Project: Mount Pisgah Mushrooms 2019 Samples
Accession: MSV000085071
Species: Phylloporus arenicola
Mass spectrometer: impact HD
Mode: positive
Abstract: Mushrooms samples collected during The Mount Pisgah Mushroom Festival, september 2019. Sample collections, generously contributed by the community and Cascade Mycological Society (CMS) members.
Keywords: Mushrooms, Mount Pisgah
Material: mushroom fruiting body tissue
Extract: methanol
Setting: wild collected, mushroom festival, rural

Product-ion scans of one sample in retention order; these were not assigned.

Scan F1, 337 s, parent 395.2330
# high
395.2329
# mid
157.0814 / 235.1291 / 249.1481 / 250.1546 / 251.1636 / 375.2940 / 393.2495 / 393.2942
# low
223.1308

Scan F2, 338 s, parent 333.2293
# high
333.2294
# mid
81.0399 / 83.0558 / 93.0414 / 95.0561 / 105.0438 / 109.0735 / 147.0959 / 173.1119 / 331.1891

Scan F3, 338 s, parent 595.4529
# high
311.2082 / 595.4535
# mid
307.2135 / 312.2113
# low
133.0751 / 203.0145 / 308.2165 / 333.2314 / 592.3566 / 593.3754

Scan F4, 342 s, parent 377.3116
# high
157.0785 / 159.0943 / 249.1482 / 250.1564 / 251.1631 / 375.2962 / 377.3113
# mid
223.1318 / 235.1297 / 252.1712

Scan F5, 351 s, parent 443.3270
# high
133.0755 / 145.0765 / 409.3035 / 443.3266
# mid
121.0748 / 125.1071 / 135.0925 / 159.0953 / 257.1744 / 441.2871

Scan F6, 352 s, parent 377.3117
# high
157.0787 / 159.0943 / 377.3112
# mid
149.1094 / 158.0826 / 160.0974 / 171.0956 / 251.1636 / 252.1707 / 253.1788

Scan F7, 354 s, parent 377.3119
# high
157.0785 / 159.0941 / 249.1484 / 250.1559 / 251.1632 / 375.2957 / 377.3112
# mid
209.1143 / 235.1315 / 252.1711

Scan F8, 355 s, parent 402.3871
# high
348.3529 / 366.3637 / 367.3685 / 384.3740 / 402.3854
# mid
336.3521 / 338.3687 / 349.3513 / 354.3637 / 385.3783

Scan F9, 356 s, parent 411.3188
# high
105.0422 / 145.0777 / 171.0951 / 173.0763 / 183.0961 / 185.1122 / 197.1129 / 267.1621 / 268.1700 / 409.3006

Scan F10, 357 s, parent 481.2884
# high
355.2145 / 481.2880
# mid
356.2182
# low
189.0723 / 357.2225 / 425.2999 / 478.4055 / 479.2729 / 479.3235 / 479.4049

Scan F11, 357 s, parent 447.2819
# high
447.2811
# low
93.0403 / 105.0419 / 109.0737 / 133.0764 / 147.0912 / 159.0953 / 161.0769 / 417.2293 / 445.3268

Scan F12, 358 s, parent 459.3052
# high
149.1090 / 315.2210 / 457.3444
# mid
121.0746 / 135.0919 / 163.1259 / 191.0870 / 219.1930 / 245.1373 / 316.2238

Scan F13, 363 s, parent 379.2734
# high
379.2727
# mid
130.9780 / 135.0934 / 157.0781 / 250.1558 / 321.2006 / 339.2132 / 340.2146 / 377.2550 / 377.3055

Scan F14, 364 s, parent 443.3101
# high
140.0949 / 151.0883 / 197.0769 / 215.0882 / 229.1051 / 230.1129 / 231.1201 / 257.1388 / 283.1559
# mid
179.1214

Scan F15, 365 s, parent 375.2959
# high
157.0775 / 195.0958 / 209.1140 / 235.1328 / 249.1473 / 250.1540 / 251.1633 / 375.2944
# mid
197.1110 / 223.1337

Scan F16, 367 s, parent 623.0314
# high
477.9839 / 540.0040 / 558.0137 / 623.0320
# mid
351.9509 / 393.9627 / 413.9690 / 415.9651 / 455.9838 / 475.9869

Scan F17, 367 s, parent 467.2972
# high
117.0259 / 418.3083 / 447.2823 / 465.2914 / 465.3486
# mid
133.0611 / 341.2407 / 355.2131 / 429.2668 / 464.2797

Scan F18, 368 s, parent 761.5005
# high
491.3689 / 492.3721 / 545.4172 / 613.4826
# mid
184.0532 / 277.2019 / 337.2646 / 531.4028 / 546.4209 / 614.4854

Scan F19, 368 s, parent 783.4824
# high
184.0531 / 685.5021 / 686.5054 / 783.4846
# mid
497.2812 / 513.3508 / 567.3959 / 611.3334 / 635.4628 / 687.5070

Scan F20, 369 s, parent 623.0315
# high
477.9867 / 540.0036 / 558.0139 / 623.0313
# mid
331.9431 / 393.9628 / 413.9697 / 415.9652 / 455.9829 / 475.9872

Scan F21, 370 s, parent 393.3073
# high
195.0977 / 197.1131 / 209.1139 / 221.1145 / 223.1303 / 227.1256 / 241.1429 / 249.1479 / 267.1604 / 375.2949

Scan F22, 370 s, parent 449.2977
# high
449.2989
# mid
154.9898 / 337.2582 / 447.2821 / 447.3338
# low
109.0737 / 148.9983 / 159.0946 / 163.1254 / 389.3036

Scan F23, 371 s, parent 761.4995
# high
491.3697 / 492.3715 / 545.4185 / 546.4213 / 613.4813
# mid
184.0532 / 277.2010 / 337.2627 / 531.3997 / 614.4838

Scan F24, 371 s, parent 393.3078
# high
157.0774 / 195.0978 / 197.1117 / 209.1138 / 211.1306 / 221.1149 / 223.1307 / 227.1254 / 249.1479 / 267.1607

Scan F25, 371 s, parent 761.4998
# high
491.3686 / 492.3723 / 545.4182 / 546.4219 / 613.4825
# mid
184.0536 / 263.2222 / 277.2032 / 337.2617 / 614.4835

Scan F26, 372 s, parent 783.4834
# high
184.0531 / 497.2823 / 685.5026 / 686.5071 / 783.4817
# mid
513.3494 / 567.3989 / 611.3317 / 635.4622 / 687.5081

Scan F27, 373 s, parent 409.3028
# high
201.1080 / 267.1601 / 284.1637 / 285.1685 / 409.3027
# mid
173.0751 / 227.1266 / 228.1326 / 269.1395 / 365.2752

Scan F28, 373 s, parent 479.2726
# high
355.2148 / 479.2727
# mid
356.2197 / 477.2982
# low
183.0423 / 299.2448 / 357.2173 / 373.2255 / 461.1961 / 476.3199

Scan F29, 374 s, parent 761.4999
# high
491.3683 / 492.3724 / 545.4169 / 613.4816
# mid
184.0533 / 263.2211 / 277.2019 / 531.4001 / 546.4216 / 614.4866

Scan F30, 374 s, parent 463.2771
# high
355.2151 / 463.2765
# mid
356.2190
# low
131.0212 / 357.2219 / 373.2265

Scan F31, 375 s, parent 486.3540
# high
149.1092 / 191.0864 / 315.2201 / 316.2237
# mid
109.0368 / 147.0935 / 150.1124 / 163.1252 / 219.1930 / 245.1379

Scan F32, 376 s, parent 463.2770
# high
355.2149 / 463.2766
# mid
356.2184
# low
131.0211 / 357.2242 / 373.2267

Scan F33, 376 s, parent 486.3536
# high
149.1091 / 315.2208 / 316.2243
# mid
109.0370 / 125.1081 / 163.1264 / 191.0859 / 219.1929 / 245.1357 / 447.2818

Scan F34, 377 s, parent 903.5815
# high
463.2775 / 464.2800 / 481.3057
# mid
447.2794 / 451.3149 / 465.2857 / 477.2928 / 479.3131 / 901.5884 / 903.5843

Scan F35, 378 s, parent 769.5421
# high
317.2330 / 479.2719 / 481.2870 / 482.2933 / 766.5463 / 767.5361 / 769.5381
# mid
315.2185 / 480.2762 / 483.2963

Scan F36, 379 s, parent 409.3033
# high
69.0373 / 155.0627 / 171.0949 / 173.0746 / 183.0962 / 191.0873 / 223.1312 / 249.1478 / 265.1448 / 267.1594

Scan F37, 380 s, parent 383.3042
# high
338.3681 / 368.3808 / 383.3045
# mid
95.0551 / 109.0728 / 339.3673 / 350.3682 / 369.3847
# low
137.1088 / 324.3519

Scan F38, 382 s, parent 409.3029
# high
197.1114 / 215.1252 / 225.1120 / 227.1269 / 243.1228 / 255.1207 / 365.2759 / 407.2868 / 409.3031
# mid
267.1240

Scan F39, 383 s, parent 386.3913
# high
338.3682 / 350.3669 / 368.3796 / 369.3829
# mid
95.0549 / 324.3488 / 339.3706 / 351.3722 / 370.3896 / 386.3900

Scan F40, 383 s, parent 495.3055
# high
355.2142 / 495.3059
# mid
356.2190 / 493.3480
# low
109.0727 / 183.0429 / 313.2625 / 373.2256 / 492.3409 / 493.4113

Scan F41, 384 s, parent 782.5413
# high
184.0532 / 597.4857 / 782.5412
# mid
201.0179 / 203.0355 / 390.2875 / 598.4921 / 599.4993 / 779.5292 / 780.5488

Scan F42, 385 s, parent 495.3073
# high
355.2142 / 495.3051
# mid
356.2182
# low
98.9560 / 154.9876 / 183.0425 / 236.1335 / 313.2610 / 463.2758 / 493.3506

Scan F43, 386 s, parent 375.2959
# high
157.0786 / 209.1136 / 223.1302 / 235.1314 / 249.1481 / 250.1550 / 251.1626 / 375.2960
# mid
195.0964 / 211.1289

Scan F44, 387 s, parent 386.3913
# high
338.3699 / 350.3653 / 368.3799 / 369.3849
# mid
81.0382 / 83.0561 / 324.3473 / 339.3734 / 351.3729
# low
95.0567

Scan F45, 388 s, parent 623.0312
# high
477.9865 / 540.0026 / 558.0146 / 623.0305
# mid
393.9626 / 413.9694 / 415.9638 / 455.9814 / 475.9889 / 541.0056

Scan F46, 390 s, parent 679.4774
# high
353.2217 / 677.4739 / 679.4761
# mid
123.0927 / 349.2252 / 354.2209 / 389.2276 / 676.4379 / 676.4951 / 676.5406

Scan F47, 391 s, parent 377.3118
# high
157.0784 / 159.0943 / 377.3125
# mid
149.1077 / 158.0825 / 171.0961 / 197.1131 / 249.1486 / 251.1646 / 375.2950

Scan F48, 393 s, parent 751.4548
# high
653.4761 / 654.4772 / 751.4556
# mid
613.4814 / 635.4659 / 636.4713 / 655.4828
# low
277.2017 / 553.3846 / 749.5324

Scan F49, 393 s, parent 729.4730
# high
491.3687 / 492.3712 / 531.4009 / 532.4033
# mid
149.1094 / 263.2215 / 277.2027 / 337.2607 / 613.4826 / 631.4896

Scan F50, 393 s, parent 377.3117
# high
157.0785 / 159.0942 / 377.3108
# mid
107.0580 / 142.0537 / 149.1089 / 158.0821 / 171.0956 / 252.1704 / 375.2946

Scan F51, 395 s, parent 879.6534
# high
451.3117 / 452.3156
# mid
378.3147 / 449.2940 / 453.3431 / 454.3529 / 457.2319 / 469.3273 / 470.3264 / 877.5555

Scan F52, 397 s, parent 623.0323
# high
477.9829 / 540.0031 / 558.0157 / 623.0324
# mid
331.9410 / 393.9625 / 413.9667 / 415.9660 / 455.9808 / 475.9880

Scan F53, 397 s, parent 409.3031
# high
133.0763 / 189.0708 / 283.1565 / 285.1715 / 409.3026
# mid
107.0583 / 161.0739 / 190.0745 / 203.0874 / 339.2223

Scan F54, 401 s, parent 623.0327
# high
477.9850 / 540.0033 / 558.0141 / 623.0317
# mid
393.9615 / 413.9700 / 415.9648 / 455.9800 / 475.9895 / 541.0076

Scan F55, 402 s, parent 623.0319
# high
477.9869 / 540.0038 / 558.0136 / 623.0306
# mid
393.9624 / 413.9689 / 455.9818 / 475.9870 / 541.0044 / 621.4645

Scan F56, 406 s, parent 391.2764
# high
149.0003
# mid
150.0035 / 157.0779 / 197.1115 / 209.1143 / 221.1166 / 227.1256 / 241.1437 / 249.1497 / 267.1627

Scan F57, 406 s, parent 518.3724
# high
305.1187 / 361.1838 / 362.1869 / 417.2490 / 473.3133
# mid
306.1220 / 418.2521 / 474.3173
# low
249.0528 / 363.1919

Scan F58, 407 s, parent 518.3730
# high
305.1176 / 361.1831 / 362.1861 / 417.2468
# mid
249.0530 / 306.1205 / 418.2504 / 473.3109
# low
474.3165 / 516.3773

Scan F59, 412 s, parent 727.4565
# high
611.4614 / 629.4750 / 630.4766 / 727.4556
# mid
491.3646 / 589.4767 / 597.4868 / 613.4797 / 627.4587 / 631.4893

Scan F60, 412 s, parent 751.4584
# high
120.9390 / 276.2560 / 565.3818 / 619.4691 / 635.4633 / 636.4684 / 653.4751 / 663.3649 / 749.4362 / 749.5351

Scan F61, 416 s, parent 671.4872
# high
671.4867
# mid
335.2101
# low
333.1957 / 336.2134 / 337.2661 / 391.2397 / 392.2398 / 571.4683 / 575.4960 / 669.4753

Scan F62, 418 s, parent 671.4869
# high
671.4867
# mid
335.2093 / 391.2398 / 571.4661 / 669.4711
# low
161.1098 / 267.1957 / 333.1891 / 336.2123 / 575.5018

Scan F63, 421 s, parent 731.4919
# high
597.4863 / 598.4925 / 619.4701 / 620.4710 / 717.4492
# mid
120.9398 / 261.2068 / 635.4597 / 637.4813 / 718.4547

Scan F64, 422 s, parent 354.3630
# high
284.2818 / 354.3641
# mid
102.0614 / 285.2875
# low
313.2729

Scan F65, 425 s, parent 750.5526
# high
750.5525

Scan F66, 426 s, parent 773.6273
# high
184.0524 / 276.2550 / 277.2590 / 368.3054 / 530.4920 / 531.4951 / 548.5018 / 710.5600 / 758.5957 / 759.6000

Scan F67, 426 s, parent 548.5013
# high
276.2544
# mid
121.0743 / 133.0727 / 259.2264 / 272.2458 / 277.2570 / 294.2684 / 338.2970 / 368.3065
# low
530.4937

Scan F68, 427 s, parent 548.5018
# high
276.2546 / 277.2582
# mid
96.0537 / 147.0935 / 259.2302 / 272.2425 / 294.2631 / 368.3058 / 530.4908 / 545.4022

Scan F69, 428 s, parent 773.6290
# high
184.0532 / 276.2560 / 277.2585 / 530.4925 / 548.5012 / 758.5995
# mid
368.3048 / 531.4958 / 710.5615 / 759.5984

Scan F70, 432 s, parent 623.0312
# high
477.9850 / 540.0024 / 558.0153 / 623.0330
# mid
331.9422 / 393.9606 / 413.9708 / 415.9619 / 455.9849 / 475.9917

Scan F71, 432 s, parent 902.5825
# high
599.5036 / 600.5079
# mid
220.0196 / 601.5056 / 818.5327
# low
263.2229 / 286.0530 / 304.0663 / 733.4449 / 902.5819

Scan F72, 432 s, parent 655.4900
# high
655.4908
# mid
269.2137 / 319.2143
# low
119.0571 / 199.1287 / 270.2139 / 320.2148 / 375.2398 / 486.2961 / 653.4766

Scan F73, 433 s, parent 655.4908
# high
655.4915
# mid
319.2115
# low
269.2131 / 301.2008 / 320.2157 / 337.2618 / 359.2428 / 375.2430 / 653.4291 / 653.4842

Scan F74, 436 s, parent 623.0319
# high
477.9824 / 540.0023 / 558.0124 / 623.0306
# mid
331.9415 / 393.9605 / 413.9746 / 415.9684 / 455.9789 / 475.9903

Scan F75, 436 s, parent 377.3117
# high
69.0383 / 157.0793 / 183.0953 / 211.1303 / 225.1455 / 237.1474 / 251.1638 / 252.1705 / 253.1788 / 377.3112

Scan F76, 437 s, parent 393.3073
# high
268.1676 / 269.1726 / 393.3075
# mid
69.0362 / 183.0971 / 211.1302 / 224.1384 / 241.1418 / 253.1438 / 267.1598

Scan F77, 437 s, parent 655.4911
# high
317.1981 / 653.4754 / 655.4886
# mid
282.2690 / 318.2055 / 319.2129 / 337.2667 / 373.2330
# low
263.1087 / 375.2435

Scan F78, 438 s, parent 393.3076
# high
253.1438 / 268.1677 / 269.1722 / 393.3075
# mid
183.0960 / 197.1129 / 241.1429 / 254.1472 / 267.1590
# low
211.1293

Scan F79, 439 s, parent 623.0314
# high
477.9856 / 540.0036 / 558.0144 / 623.0317
# mid
393.9642 / 413.9711 / 415.9636 / 455.9780 / 475.9869 / 541.0034

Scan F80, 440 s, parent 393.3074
# high
253.1441 / 268.1681 / 269.1713 / 393.3075
# mid
69.0368 / 223.1279 / 224.1393 / 241.1422 / 254.1472 / 267.1638

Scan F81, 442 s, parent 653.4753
# high
317.1964 / 653.4758
# mid
282.2668 / 299.2953 / 310.3076 / 327.3269 / 373.2272 / 650.5363
# low
123.0918 / 651.4518

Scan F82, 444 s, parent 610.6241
# high
281.2839 / 282.2661 / 299.2946 / 309.3192 / 310.3000 / 311.3011 / 327.3244 / 565.5669
# mid
283.2699 / 566.5712

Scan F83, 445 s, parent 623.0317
# high
455.9814 / 475.9888 / 477.9828 / 540.0038 / 558.0159 / 623.0305
# mid
331.9443 / 393.9635 / 415.9612 / 541.0070

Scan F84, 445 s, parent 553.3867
# high
313.1693 / 550.6260 / 551.3537 / 551.6276 / 553.3907
# mid
105.0406 / 250.2395 / 262.2385 / 314.1708 / 315.1747

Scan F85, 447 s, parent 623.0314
# high
477.9845 / 540.0050 / 558.0161 / 623.0315
# mid
393.9613 / 413.9726 / 415.9666 / 455.9797 / 475.9927 / 541.0055

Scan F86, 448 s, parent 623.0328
# high
477.9849 / 540.0062 / 558.0142 / 623.0357
# mid
331.9421 / 393.9670 / 415.9649 / 455.9812 / 475.9872 / 541.0063

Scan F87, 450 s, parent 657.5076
# high
655.4945 / 657.5066
# mid
319.2126
# low
193.0636 / 282.2647 / 313.2650 / 327.3193 / 339.2819 / 375.2409 / 655.4216

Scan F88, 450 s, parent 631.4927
# high
629.4819 / 631.4911
# mid
133.0624 / 291.2188 / 319.2136 / 348.2152 / 355.0623 / 574.4866 / 628.4800 / 629.5389

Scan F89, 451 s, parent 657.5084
# high
655.4937 / 657.5057
# mid
319.2128
# low
192.9851 / 320.2171 / 337.2661 / 339.2771 / 375.2416 / 377.2564 / 654.4837

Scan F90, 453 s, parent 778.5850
# high
778.5856
# low
184.0531 / 616.5248 / 775.5385

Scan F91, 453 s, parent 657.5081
# high
655.4938 / 657.5082
# mid
319.2132 / 375.2422
# low
320.2124 / 339.2810 / 340.2816 / 376.2446 / 379.2705 / 655.2917

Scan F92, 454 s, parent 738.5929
# high
276.2540 / 597.4883 / 637.4814 / 638.4807 / 735.4653
# mid
119.0592 / 120.9401 / 619.4702 / 620.4919 / 736.4620

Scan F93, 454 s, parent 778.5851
# high
778.5831
# mid
184.0527
# low
185.0542 / 261.2099 / 355.0552 / 496.3222 / 758.5897 / 775.5072 / 775.5865 / 776.5350

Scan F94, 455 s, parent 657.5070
# high
319.2106 / 375.2432 / 655.4889 / 657.5059
# mid
376.2451
# low
184.9540 / 320.2194 / 339.2784 / 340.2811 / 655.3995

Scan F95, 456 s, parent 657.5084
# high
319.2145 / 375.2396 / 655.4909 / 657.5063
# mid
317.1976 / 339.2779 / 376.2484 / 655.3832
# low
303.2232 / 320.2145

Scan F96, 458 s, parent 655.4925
# high
655.4945
# mid
184.8668 / 317.1994 / 588.4937 / 589.5026
# low
151.0901 / 175.0083 / 176.0462 / 375.2422 / 653.4294

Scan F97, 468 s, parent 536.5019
# high
262.2383 / 263.2412
# mid
250.2389 / 256.2464 / 280.2491 / 281.2564 / 282.2653
# low
264.2451 / 499.2783 / 518.4901

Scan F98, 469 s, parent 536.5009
# high
262.2385 / 263.2406
# mid
250.2365 / 280.2501 / 282.2654
# low
176.0449 / 256.2511 / 281.2509 / 281.2813 / 363.7848

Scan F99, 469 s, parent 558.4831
# high
558.4863
# mid
190.0222 / 209.0954 / 218.0614 / 367.3303 / 431.3417 / 556.4689 / 556.5236

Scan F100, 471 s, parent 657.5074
# high
319.2125 / 657.5059
# mid
173.1110 / 339.2770 / 654.4776 / 655.3777 / 655.4187 / 655.4869
# low
340.2852 / 655.5532
